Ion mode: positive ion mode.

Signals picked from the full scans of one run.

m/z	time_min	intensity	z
674.650	15.01	2.1e1	-
482.469	15.02	5.5e1	-
564.537	15.02	5.4e1	-
610.617	15.02	3.4e1	-
284.908	15.02	3.4e1	-
660.633	15.02	2.9e1	-
603.548	15.02	2.0e1	-
555.558	15.02	1.7e1	-
137.960	15.02	1.6e1	-
101.964	15.02	1.5e1	-
188.975	15.02	1.3e1	-
592.574	15.03	5.4e1	-
594.587	15.03	4.5e1	1
622.622	15.03	4.1e1	-
589.538	15.03	2.1e1	-
113.964	15.03	1.6e1	-
113.513	15.03	1.1e1	-
677.648	15.03	1.0e1	-
508.489	15.04	6.4e1	-
468.454	15.04	3.3e1	1
165.988	15.04	3.2e1	-
633.618	15.04	2.7e1	-
561.511	15.04	2.5e1	-
497.471	15.04	2.2e1	-
146.978	15.04	2.0e1	-
625.654	15.04	1.7e1	-
629.574	15.04	1.3e1	-
186.975	15.04	5.6e1	-
678.659	15.04	2.6e1	-
591.572	15.04	2.4e1	-
117.963	15.04	1.4e1	-
508.257	15.04	1.1e1	-
201.974	15.04	1.0e1	-
568.580	15.05	3.8e1	-
505.455	15.05	1.4e1	-
111.920	15.05	1.2e1	-
519.453	15.05	1.0e1	-
447.249	15.06	1.8e1	-
338.337	15.06	9.1e0	-
512.503	15.07	3.7e1	-
551.534	15.07	3.0e1	-
549.520	15.07	2.9e1	-
513.519	15.07	1.7e1	-
702.671	15.07	1.5e1	-
550.524	15.08	6.4e1	-
580.566	15.08	5.8e1	-
157.082	15.08	5.3e1	-
540.539	15.08	4.4e1	-
590.549	15.08	4.2e1	-
630.584	15.08	3.5e1	-
456.449	15.08	1.7e1	-
449.358	15.08	1.4e1	-
735.463	15.09	3.7e1	-
614.561	15.09	3.2e1	-
537.522	15.09	2.8e1	-
110.018	15.09	2.7e1	-
101.961	15.09	1.9e1	-
566.553	15.09	5.7e1	-
590.560	15.09	5.1e1	-
138.975	15.09	4.1e1	-
142.989	15.09	3.7e1	-
602.559	15.09	3.3e1	-
516.443	15.09	2.1e1	-
117.961	15.09	1.9e1	-
628.552	15.09	1.6e1	-
692.664	15.09	1.6e1	-
523.499	15.10	4.1e1	-
114.013	15.10	2.5e1	-
478.439	15.10	2.4e1	-
470.470	15.10	2.3e1	-
688.665	15.10	2.1e1	-
546.494	15.11	4.3e1	-
658.624	15.11	3.1e1	-
670.616	15.11	2.7e1	-
509.498	15.11	2.5e1	-
507.461	15.11	2.5e1	-
554.412	15.11	2.3e1	-
113.963	15.11	1.7e1	-
518.464	15.12	3.8e1	-
637.644	15.12	2.6e1	-
559.367	15.12	2.6e1	-
570.494	15.12	1.9e1	-
534.499	15.13	6.2e1	-
482.461	15.13	4.5e1	-
498.501	15.13	3.6e1	-
572.525	15.13	3.4e1	-
505.251	15.13	3.3e1	-
577.544	15.13	2.4e1	-
704.691	15.13	2.1e1	-
508.474	15.14	5.5e1	-
634.614	15.14	5.1e1	-
484.477	15.14	3.7e1	-
110.016	15.14	3.3e1	-
100.953	15.14	3.1e1	-
470.461	15.14	2.8e1	-
593.574	15.14	2.6e1	-
563.518	15.14	2.6e1	-
556.565	15.14	2.3e1	-
454.443	15.14	2.0e1	-
154.966	15.14	1.5e1	-
691.676	15.14	1.1e1	-
568.569	15.15	4.4e1	-
512.512	15.15	4.4e1	-
610.627	15.15	3.6e1	-
284.914	15.15	2.2e1	-
187.975	15.15	1.0e1	-
548.512	15.15	6.4e1	-
245.877	15.15	3.2e1	-
544.478	15.15	2.8e1	-
625.629	15.15	2.4e1	-
623.611	15.15	2.4e1	-
665.688	15.15	1.2e1	-
186.978	15.16	6.3e1	-
562.526	15.16	5.4e1	-
115.964	15.16	5.4e1	-
560.511	15.16	4.3e1	1
506.466	15.16	4.2e1	-
483.461	15.16	2.6e1	-
635.606	15.16	2.3e1	-
595.605	15.16	2.2e1	-
670.629	15.16	1.7e1	-
223.988	15.17	5.6e1	-
646.627	15.17	4.4e1	-
617.574	15.17	2.3e1	-
656.600	15.17	2.1e1	-
513.522	15.17	2.1e1	-
102.504	15.17	1.3e1	-
100.010	15.18	5.8e1	-
223.983	15.18	5.7e1	-
521.484	15.18	3.1e1	-
117.958	15.18	2.2e1	-
499.499	15.18	1.9e1	-
578.552	15.19	6.7e1	-
144.981	15.19	6.4e1	-
564.531	15.19	6.4e1	-
576.539	15.19	6.0e1	-
574.528	15.19	5.0e1	-
101.007	15.19	3.7e1	-
507.473	15.19	2.5e1	-
689.655	15.19	2.2e1	-
675.653	15.19	2.0e1	-
113.517	15.19	1.7e1	-
124.964	15.19	1.7e1	-
636.634	15.20	4.8e1	-
624.624	15.20	3.8e1	-
478.436	15.20	2.3e1	-
758.561	15.20	2.0e1	-
183.958	15.20	1.5e1	-
611.505	15.20	1.3e1	-
780.550	15.20	1.2e1	-
562.519	15.20	6.8e1	1
494.464	15.20	5.4e1	-
648.629	15.20	4.7e1	-
546.503	15.20	4.4e1	-
621.608	15.20	3.4e1	-
497.471	15.20	3.0e1	-
575.522	15.20	2.5e1	-
550.522	15.21	6.9e1	-
496.480	15.21	6.1e1	-
632.607	15.21	4.5e1	-
498.493	15.21	3.9e1	-
661.643	15.21	2.5e1	-
528.555	15.21	1.8e1	-
710.661	15.21	1.4e1	-
522.500	15.22	6.9e1	-
652.650	15.22	3.1e1	-
579.546	15.22	3.1e1	-
628.569	15.22	3.0e1	-
286.899	15.22	1.3e1	-
725.649	15.22	1.1e1	-
109.517	15.22	9.6e0	-
594.590	15.23	6.1e1	-
618.586	15.23	5.5e1	-
622.613	15.23	5.4e1	-
506.462	15.23	4.6e1	-
468.452	15.23	3.1e1	-
556.562	15.23	2.7e1	-
143.068	15.23	2.2e1	-
101.964	15.23	2.2e1	-
571.501	15.23	1.3e1	-
525.516	15.24	3.6e1	-
591.554	15.24	3.2e1	-
614.564	15.24	3.2e1	-
507.271	15.24	3.0e1	-
688.672	15.24	2.7e1	-
630.596	15.24	2.5e1	-
516.456	15.24	2.0e1	-
643.593	15.24	1.5e1	-
508.479	15.25	6.1e1	-
101.506	15.25	4.2e1	-
511.499	15.25	3.1e1	-
720.708	15.25	1.3e1	-
136.020	15.25	1.2e1	-
243.885	15.25	6.2e1	-
532.475	15.25	4.8e1	1
492.450	15.25	3.4e1	-
644.601	15.25	3.4e1	-
470.465	15.25	3.1e1	-
539.529	15.25	3.1e1	-
497.479	15.25	3.0e1	-
605.577	15.25	2.4e1	-
718.694	15.25	1.7e1	-
592.567	15.26	5.8e1	-
606.591	15.26	5.3e1	-
610.622	15.26	5.2e1	-
602.563	15.26	5.0e1	-
660.636	15.26	5.0e1	-
484.476	15.26	4.5e1	-
245.881	15.26	3.5e1	-
591.244	15.26	3.0e1	-
284.911	15.26	2.0e1	-
226.951	15.26	1.9e1	-
629.565	15.26	1.5e1	-
526.521	15.27	5.3e1	-
471.331	15.27	4.5e1	-
142.988	15.27	4.4e1	-
565.550	15.27	3.7e1	-
727.605	15.27	1.0e1	-
494.474	15.28	5.5e1	-
634.623	15.28	5.3e1	-
686.646	15.28	2.6e1	-
590.239	15.28	2.3e1	-
454.430	15.28	2.1e1	-
158.964	15.28	1.7e1	-
689.694	15.28	1.3e1	-
167.980	15.28	1.2e1	-
608.598	15.29	6.8e1	-
554.548	15.29	6.3e1	-
574.522	15.29	5.8e1	-
662.643	15.29	4.1e1	-
607.585	15.29	3.2e1	-
577.553	15.29	2.8e1	-
519.461	15.29	1.9e1	-
699.652	15.29	1.0e1	-
144.981	15.30	6.4e1	-
636.638	15.30	5.3e1	-
138.975	15.30	4.9e1	-
650.645	15.30	4.3e1	-
537.515	15.30	4.1e1	-
672.635	15.30	2.8e1	-
167.985	15.30	1.6e1	-
471.458	15.30	1.1e1	-
648.633	15.31	4.9e1	-
664.646	15.31	4.4e1	-
674.644	15.31	3.3e1	-
509.478	15.31	3.2e1	-
535.504	15.31	3.1e1	-
652.658	15.31	3.1e1	-
589.542	15.31	2.6e1	-
140.958	15.31	1.5e1	-
482.462	15.31	4.8e1	-
596.592	15.31	4.8e1	-
494.467	15.31	4.2e1	-
471.318	15.31	3.9e1	-
101.503	15.31	3.8e1	-
560.127	15.31	3.1e1	-
678.679	15.31	2.5e1	-
117.962	15.31	2.1e1	-
146.980	15.32	2.9e1	-
530.452	15.32	2.5e1	-
124.965	15.32	1.6e1	-
622.610	15.33	7.0e1	-
594.596	15.33	6.7e1	-
546.497	15.33	4.8e1	-
518.469	15.33	4.3e1	-
586.528	15.33	4.1e1	-
625.637	15.33	3.1e1	-
428.302	15.33	1.6e1	-
464.418	15.33	1.5e1	-
778.548	15.33	1.4e1	-
185.986	15.33	1.3e1	-
485.495	15.33	1.1e1	-
496.485	15.34	5.6e1	-
603.555	15.34	2.6e1	-
611.620	15.34	2.5e1	-
563.532	15.35	5.1e1	-
494.789	15.35	1.1e1	-
620.594	15.36	6.3e1	-
223.985	15.36	5.1e1	-
484.484	15.36	4.1e1	-
541.545	15.36	2.8e1	-
706.705	15.36	2.3e1	-
183.960	15.36	1.5e1	-
498.493	15.36	4.2e1	-
555.553	15.36	3.0e1	-
245.880	15.36	2.5e1	-
545.469	15.36	1.6e1	-
117.956	15.36	1.2e1	-
512.508	15.37	6.3e1	-
596.609	15.37	5.7e1	-
644.592	15.37	4.3e1	-
553.540	15.37	3.8e1	-
492.458	15.37	2.8e1	-
544.484	15.37	2.6e1	-
496.482	15.38	6.1e1	-
494.460	15.38	5.2e1	-
642.585	15.38	4.5e1	-
539.533	15.38	3.8e1	-
165.987	15.38	3.6e1	-
114.011	15.38	2.3e1	-
677.653	15.38	2.3e1	-
524.504	15.39	7.0e1	-
574.521	15.39	5.1e1	-
551.525	15.39	4.4e1	-
607.592	15.39	3.8e1	-
628.576	15.39	3.8e1	-
593.573	15.39	3.7e1	-
480.449	15.39	3.7e1	-
100.957	15.39	2.4e1	-
530.483	15.39	2.0e1	-
144.981	15.40	6.4e1	-
582.586	15.40	5.5e1	-
650.654	15.40	4.8e1	-
581.581	15.40	4.3e1	-
567.554	15.40	4.2e1	-
658.621	15.40	3.7e1	-
565.542	15.40	3.7e1	-
649.632	15.40	3.4e1	-
584.598	15.40	3.3e1	-
561.512	15.40	3.2e1	-
661.614	15.40	2.0e1	-
101.963	15.40	1.7e1	-
102.503	15.40	1.2e1	-
554.561	15.41	6.8e1	-
506.459	15.41	5.0e1	-
577.554	15.41	3.6e1	-
226.951	15.41	1.9e1	-
306.890	15.41	1.7e1	-
147.951	15.41	1.5e1	-
646.619	15.42	6.6e1	-
624.644	15.42	4.1e1	-
572.506	15.42	4.1e1	-
675.666	15.42	3.3e1	-
542.544	15.42	2.7e1	-
338.333	15.42	1.3e1	-
494.468	15.42	4.9e1	-
100.961	15.42	2.7e1	-
507.476	15.42	1.9e1	-
650.649	15.43	5.4e1	-
602.553	15.43	5.3e1	-
963.593	15.43	2.6e1	-
113.515	15.43	1.0e1	-
157.079	15.44	6.2e1	-
528.525	15.44	3.6e1	-
621.596	15.44	3.6e1	-
137.965	15.44	1.4e1	-
717.688	15.44	1.4e1	-
750.655	15.44	1.0e1	-
588.542	15.45	6.7e1	-
634.626	15.45	6.3e1	-
186.979	15.45	5.3e1	-
577.543	15.45	4.6e1	-
355.274	15.45	1.3e1	-
574.527	15.46	6.6e1	-
676.661	15.46	4.5e1	-
586.536	15.46	3.9e1	-
680.683	15.46	3.1e1	-
718.696	15.46	2.3e1	-
682.629	15.46	2.2e1	-
464.403	15.46	1.8e1	-
476.420	15.46	1.3e1	-
588.534	15.47	6.6e1	-
145.956	15.47	5.5e1	-
498.486	15.47	4.8e1	-
652.665	15.47	4.0e1	-
637.641	15.47	3.4e1	-
691.673	15.47	2.3e1	-
663.653	15.47	2.3e1	-
963.606	15.47	2.1e1	-
665.652	15.47	2.1e1	-
622.619	15.47	6.9e1	-
618.594	15.47	6.5e1	-
523.495	15.47	4.1e1	-
484.477	15.47	4.1e1	-
470.459	15.47	3.1e1	-
796.557	15.47	2.1e1	-
712.685	15.47	2.1e1	-
657.613	15.47	1.8e1	-
741.659	15.47	1.2e1	-
582.578	15.48	6.1e1	-
100.010	15.48	5.2e1	-
572.511	15.48	4.3e1	-
146.976	15.48	3.3e1	-
597.600	15.48	2.9e1	-
665.674	15.48	2.4e1	-
705.696	15.48	1.7e1	-
223.983	15.49	4.4e1	-
525.509	15.49	3.5e1	-
509.485	15.49	3.5e1	-
575.529	15.49	3.2e1	-
226.946	15.49	2.3e1	-
101.963	15.49	1.7e1	-
664.661	15.50	5.1e1	-
658.612	15.50	4.4e1	-
563.527	15.50	3.8e1	-
514.524	15.50	2.2e1	-
648.632	15.51	7.0e1	-
635.618	15.51	3.9e1	-
575.520	15.51	3.4e1	-
601.533	15.51	3.3e1	-
